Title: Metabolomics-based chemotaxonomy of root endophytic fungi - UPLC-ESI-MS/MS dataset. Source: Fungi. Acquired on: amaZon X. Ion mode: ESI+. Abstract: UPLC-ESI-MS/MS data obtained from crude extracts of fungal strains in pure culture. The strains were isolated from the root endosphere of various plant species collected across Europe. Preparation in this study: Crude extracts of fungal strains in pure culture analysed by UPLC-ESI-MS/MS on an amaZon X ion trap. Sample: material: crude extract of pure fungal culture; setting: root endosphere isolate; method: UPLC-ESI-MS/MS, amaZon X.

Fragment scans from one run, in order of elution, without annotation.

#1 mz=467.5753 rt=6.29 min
197.0440, 47
235.0027, 130
236.1206, 39
237.0136, 64
253.0104, 101
299.0271, 48
301.0535, 77
329.0743, 40
339.0605, 77
345.0682, 64
351.0178, 37
363.0706, 150
365.1013, 64
381.0968, 57
405.1249, 44
421.2646, 42
423.1726, 40
431.0140, 38
448.1409, 83
449.1131, 1000
450.0988, 216
451.0853, 211

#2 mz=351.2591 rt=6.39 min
220.9895, 23
239.0311, 1000
240.0732, 131
247.0435, 795
248.0054, 64
265.0302, 330
306.9924, 44
307.2442, 22

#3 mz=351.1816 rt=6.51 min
213.9918, 1000
215.0839, 103
216.0173, 212
221.0476, 126
231.9572, 814
233.0281, 116
233.9636, 93
239.0506, 590
240.0096, 120
247.0067, 409
265.0749, 811
293.1440, 104
313.1281, 208
314.0001, 342
314.2161, 88
315.0051, 98
317.1127, 85
331.1139, 430
331.8711, 646
332.1357, 341
332.9122, 175
333.1695, 269

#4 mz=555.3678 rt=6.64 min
336.1144, 190
341.0218, 144
373.9906, 121
381.0190, 163
387.0762, 192
399.9905, 123
406.1585, 179
423.1566, 192
444.0218, 149
454.4772, 164
467.1481, 210
473.1168, 198
486.9433, 137
496.0342, 138
511.2559, 1000
512.1376, 162
513.0570, 139
535.2524, 173
536.1860, 392
536.8621, 200
538.1830, 215
538.8805, 196

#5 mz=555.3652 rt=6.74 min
280.0872, 340
295.0370, 293
361.1065, 420
375.8969, 231
376.2690, 276
449.1835, 291
450.9829, 408
459.1526, 291
467.2444, 313
493.2427, 274
493.9827, 246
494.3191, 227
496.0641, 252
511.1799, 1000
512.1878, 288
518.2546, 275
526.0752, 250
536.1481, 536
537.0691, 757
538.2536, 583
539.0604, 409
547.5531, 276

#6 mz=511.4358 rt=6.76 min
279.0854, 407
279.9906, 146
297.0248, 333
319.2016, 162
344.0131, 208
366.1530, 194
383.0808, 188
405.0846, 306
410.2961, 142
421.1537, 184
423.1353, 162
450.2294, 137
463.2444, 163
467.1825, 361
468.1189, 356
473.0493, 192
473.8853, 182
491.0582, 1000
492.1035, 760
493.1512, 710
494.2303, 332
495.1699, 278

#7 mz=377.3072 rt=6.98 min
133.1098, 40
152.9350, 21
247.0577, 1000
247.8309, 77
248.0901, 107
260.0853, 33
265.0833, 757
266.0710, 110
267.0445, 62
333.0497, 609
334.0528, 21
335.0338, 34
359.0890, 27
359.4010, 40
364.9284, 22

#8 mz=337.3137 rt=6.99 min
113.0546, 1000
114.0592, 108
198.2171, 20
211.0842, 27
224.9887, 115
261.1475, 21
318.1777, 26
319.0906, 52

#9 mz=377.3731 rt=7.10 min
152.9912, 46
221.0863, 42
239.0399, 26
247.0478, 943
248.0937, 137
262.9807, 22
265.0343, 1000
265.9845, 118
266.1353, 22
272.9744, 30
318.3322, 23
321.0844, 23
331.2166, 23
333.1089, 384
334.1091, 79
340.0692, 58
343.7095, 29
346.0843, 28
357.2092, 44
358.0633, 48
359.1030, 131
360.1718, 49

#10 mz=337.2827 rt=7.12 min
113.0701, 1000
183.0843, 149
194.9662, 117
225.0228, 275
237.0439, 98
255.1078, 133
257.0960, 127
273.1526, 192
274.8658, 99
284.2390, 101
290.0191, 150
292.0035, 138
292.9804, 90
294.0225, 86
298.8049, 136
300.0587, 92
301.0613, 363
317.1165, 196
317.9401, 117
319.1432, 544
320.0777, 430
329.0222, 177

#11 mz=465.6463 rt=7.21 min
151.0288, 72
189.0447, 70
191.0072, 64
206.9863, 70
217.0442, 83
235.0037, 875
236.0167, 103
253.0164, 231
275.0084, 96
277.0729, 38
303.0720, 77
321.0050, 335
339.0295, 128
343.0006, 124
360.9932, 459
362.0257, 81
379.0485, 251
380.0601, 50
419.1344, 78
446.0299, 34
447.0371, 1000
448.0984, 183

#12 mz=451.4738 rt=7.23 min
189.0413, 157
191.0628, 82
207.0493, 139
217.0049, 64
235.0289, 1000
236.0078, 146
237.0123, 57
253.0227, 711
254.0181, 82
275.0630, 706
276.0427, 128
303.0282, 160
321.0070, 873
321.9873, 167
339.0366, 482
340.0504, 73
347.0293, 147
365.0398, 339
366.0778, 49
432.2613, 69
433.0501, 707
433.9924, 136
